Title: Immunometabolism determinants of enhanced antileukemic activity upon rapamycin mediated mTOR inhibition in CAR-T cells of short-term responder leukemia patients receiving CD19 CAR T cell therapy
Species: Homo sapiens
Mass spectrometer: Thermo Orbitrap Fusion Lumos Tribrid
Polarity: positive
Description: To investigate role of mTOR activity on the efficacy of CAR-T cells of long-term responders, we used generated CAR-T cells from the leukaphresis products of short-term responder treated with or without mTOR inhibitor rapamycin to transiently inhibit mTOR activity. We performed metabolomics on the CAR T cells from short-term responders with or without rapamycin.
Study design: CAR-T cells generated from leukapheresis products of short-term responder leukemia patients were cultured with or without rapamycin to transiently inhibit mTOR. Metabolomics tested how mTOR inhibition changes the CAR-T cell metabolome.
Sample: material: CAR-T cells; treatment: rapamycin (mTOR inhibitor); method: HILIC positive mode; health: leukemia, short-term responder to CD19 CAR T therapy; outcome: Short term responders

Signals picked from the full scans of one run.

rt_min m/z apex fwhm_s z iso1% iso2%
9.80 128.0818 1.2e5 15 - - -
9.80 348.0535 1.2e5 4 - - -
9.80 217.1048 1.1e5 8 - - -
9.81 102.1277 1.1e6 10 - - -
9.81 124.0869 6.0e5 12 - - -
9.81 200.0230 5.4e5 26 1 10 -
9.82 84.9112 8.8e5 3 - - -
9.82 307.0363 5.1e5 4 - - -
9.82 329.0181 4.2e5 3 - - -
9.82 86.9086 3.4e5 3 - - -
9.82 96.9218 1.7e5 2 - - -
9.82 178.8810 1.1e5 3 - - -
9.83 344.9918 5.2e5 4 - - -
9.83 194.8549 3.7e5 4 - - -
9.83 223.0748 3.5e5 5 - - -
9.84 181.0334 5.3e5 9 - - -
9.84 145.1084 1.2e5 4 - - -
9.85 122.0713 1.0e6 3 - - -
9.85 79.9896 5.8e5 4 - - -
9.85 81.0447 4.8e5 6 - - -
9.85 144.0478 4.5e5 4 - - -
9.85 164.1281 1.8e5 4 - - -
9.86 243.0015 1.3e6 5 1 10 15
9.86 103.9554 2.5e5 2 - - -
9.86 340.9784 2.3e5 3 - - -
9.86 120.9663 1.5e5 2 - - -
9.86 428.7649 1.2e5 8 - - -
9.87 178.8735 5.3e5 11 - - -
9.87 156.0785 4.9e5 9 - - -
9.87 312.9024 4.3e5 9 - - -
9.87 438.9554 2.8e5 4 - - -
9.87 335.8687 2.3e5 8 - - -
9.87 374.8272 2.1e5 8 - - -
9.88 94.9296 6.3e5 8 - - -
9.88 504.8039 4.5e5 6 - - -
9.88 514.8720 2.8e5 6 - - -
9.88 415.9009 2.0e5 6 - - -
9.88 77.9264 1.4e5 6 - - -
9.89 310.8475 1.3e6 6 - - -
9.89 156.0421 9.5e5 9 - - -
9.89 114.8929 7.5e5 17 - - -
9.89 222.8999 5.0e5 5 - - -
9.89 416.8957 3.8e5 6 - - -
9.89 408.8247 3.4e5 7 - - -
9.89 826.7764 2.4e5 3 - - -
9.89 710.7860 2.4e5 4 - - -
9.89 490.8830 2.1e5 8 - - -
9.89 210.8728 2.0e5 7 - - -
9.89 312.8452 2.0e5 8 - - -
9.89 375.0982 1.9e5 6 - - -
9.89 164.9350 1.5e5 6 - - -
9.89 83.7225 1.5e5 5 - - -
9.90 514.8324 1.3e6 4 - - -
9.90 822.7779 1.2e6 4 1 23 72
9.90 630.8220 1.2e6 4 1 18 -
9.90 140.9363 1.1e6 6 - - -
9.90 612.8095 9.0e5 4 - - -
9.90 290.8839 6.7e5 8 - - -
9.90 512.8741 6.3e5 6 - - -
9.90 516.8306 5.4e5 4 - - -
9.90 614.8076 5.0e5 4 - - -
9.90 83.2228 4.4e5 4 - - -
9.90 610.8508 3.9e5 6 - - -
9.90 602.7807 3.4e5 6 - - -
9.90 83.2244 3.2e5 4 - - -
9.90 334.8688 3.1e5 4 - - -
9.90 604.7788 3.0e5 6 - - -
9.90 501.9448 3.0e5 6 - - -
9.90 684.7868 2.6e5 5 - - -
9.90 410.8790 2.5e5 7 - - -
9.90 322.8749 2.0e5 4 - - -
9.90 486.8377 1.7e5 6 - - -
9.90 531.8251 1.6e5 6 - - -
9.90 686.7850 1.6e5 5 - - -
9.90 96.9253 1.5e5 8 - - -
9.90 206.9820 1.4e5 7 - - -
9.91 122.9245 1.3e6 5 - - -
9.91 416.8557 1.0e6 5 - - -
9.91 403.9678 6.2e5 5 - - -
9.91 728.7989 4.8e5 4 - - -
9.91 470.8059 3.0e5 6 - - -
9.91 599.9221 2.5e5 5 - - -
9.91 292.8818 2.0e5 7 - - -
9.91 612.8497 1.8e5 6 - - -
9.92 79.9897 1.3e6 5 - - -
9.92 392.9064 8.5e5 8 - - -
9.92 406.8269 5.3e5 7 - - -
9.92 418.8541 3.9e5 5 - - -
9.92 506.8010 3.9e5 6 - - -
9.92 588.8607 2.0e5 5 - - -
9.92 371.1014 1.6e5 18 - - -
9.92 152.9351 1.3e5 6 - - -
9.93 372.8293 7.4e5 7 - - -
9.93 305.9908 6.4e5 6 - - -
9.93 210.0118 3.1e5 5 - - -
9.93 166.9507 2.8e5 6 - - -
9.93 405.9655 2.2e5 6 - - -
9.93 394.9044 1.9e5 8 - - -
9.93 365.9203 1.7e5 6 - - -
9.93 278.9539 1.5e5 18 - - -
9.94 433.8455 2.0e5 8 - - -
9.94 307.0364 1.3e5 6 - - -
9.94 321.1310 1.3e5 5 - - -
9.94 239.8894 1.1e5 2 - - -
9.95 294.9296 8.0e5 11 - - -
9.95 237.8916 3.2e5 10 - - -
9.95 298.9866 2.8e5 6 - - -
9.95 314.8982 2.4e5 8 - - -
9.95 212.8518 1.3e5 11 - - -
9.95 296.9276 1.3e5 8 - - -
9.96 106.0862 8.5e5 3 - - -
9.96 233.0789 7.0e5 11 - - -
9.96 261.0307 5.9e5 4 - - -
9.96 189.0524 3.0e5 9 - - -
9.96 100.0869 2.8e5 3 - - -
9.96 330.7881 1.4e5 5 - - -
9.96 484.7938 1.3e5 2 - - -
9.97 132.1019 1.1e6 4 1 8 -
9.97 94.9296 7.3e5 5 - - -
9.97 223.0749 5.8e5 6 1 8 -
9.97 232.8110 4.1e5 15 - - -
9.97 277.1048 1.9e5 14 - - -
9.97 164.1282 1.8e5 6 - - -
9.97 120.9662 1.5e5 5 - - -
9.98 86.0964 8.1e5 4 - - -
9.99 265.1773 2.2e5 27 - - -
9.99 196.9524 2.1e5 20 - - -
9.99 89.0345 1.7e5 4 - - -
9.99 98.0713 1.4e5 13 - - -
9.99 145.1084 1.4e5 6 - - -
10.00 83.0604 1.3e6 9 - - -
10.00 176.1395 1.7e5 14 - - -
10.01 102.0550 2.7e5 49 - - -
10.02 179.0353 1.4e6 14 - - -
10.02 181.0334 6.2e5 14 1 5 -
10.03 100.0869 4.1e5 14 - - -
10.03 103.9554 2.1e5 14 - - -
10.04 102.1277 1.1e6 12 1 8 -
10.04 125.1073 5.9e5 6 - - -
10.04 124.0869 5.7e5 6 - - -
10.05 139.9147 4.2e5 19 - - -
10.05 122.0964 2.3e5 23 - - -
10.05 119.1260 1.7e5 27 - - -
10.05 164.0069 1.2e5 26 - - -
10.06 83.0604 1.4e6 8 1 6 -
10.06 89.0345 3.2e5 4 - - -
10.06 160.9014 2.8e5 11 - - -
10.06 162.0087 2.7e5 12 - - -
10.07 147.9837 1.5e5 28 - - -
10.09 81.0447 5.1e5 17 - - -
10.09 160.1081 4.0e5 8 - - -
10.10 125.1073 6.6e5 4 - - -
10.10 88.0757 3.8e5 10 - - -
10.10 97.0760 2.1e5 14 - - -
10.10 96.9218 1.5e5 23 - - -
10.11 124.0869 6.3e5 11 - - -
10.11 130.1590 4.8e5 10 - - -
10.11 194.8549 4.6e5 15 - - -
10.12 139.1230 2.0e5 19 - - -
10.13 179.0486 2.7e5 5 - - -
10.14 125.1073 7.4e5 4 - - -
10.14 122.0811 4.2e5 6 - - -
10.14 89.0345 2.8e5 3 - - -
10.14 178.8810 1.4e5 22 - - -
10.15 158.1288 2.4e5 7 - - -
10.15 202.2166 2.2e5 27 - - -
10.15 166.0975 1.2e5 26 - - -
10.15 266.0806 1.2e5 8 - - -
10.16 103.9554 2.0e5 17 - - -
10.16 363.1696 1.8e5 9 - - -
10.17 112.0618 1.2e5 14 - - -
10.18 112.8957 6.9e5 5 - - -
10.18 150.0583 4.9e5 7 1 8 -
10.18 88.0757 3.9e5 7 - - -
10.19 83.0603 1.4e6 7 - - -
10.19 122.0811 5.9e5 3 - - -
10.19 89.0345 2.6e5 5 - - -
10.19 116.0706 2.0e5 9 - - -
10.20 328.9971 6.1e5 10 - - -
10.20 147.0764 4.7e5 20 1 6 -
10.20 133.0971 2.1e5 7 - - -
10.20 133.0318 1.2e5 7 - - -
10.21 130.1590 4.9e5 5 - - -
10.21 95.0603 2.7e5 9 - - -
10.21 255.0811 2.3e5 11 - - -
10.21 262.0856 1.5e5 17 - - -
10.21 136.0618 1.2e5 27 - - -
10.22 663.4533 1.5e5 27 1 53 -
10.23 97.0760 2.2e5 13 - - -
10.23 158.1539 1.5e5 27 - - -
10.24 291.0415 1.4e6 10 1 8 9
10.24 91.0502 2.1e5 17 - - -
10.24 178.1227 1.2e5 27 - - -
10.25 313.0233 7.3e5 13 1 9 12
10.25 151.0965 4.1e5 30 - - -
10.25 251.0697 1.6e5 11 - - -
10.25 721.5059 1.5e5 25 - - -
10.25 204.0197 1.2e5 16 - - -
10.26 275.0673 8.7e5 11 - - -
10.26 446.1354 1.3e5 16 - - -
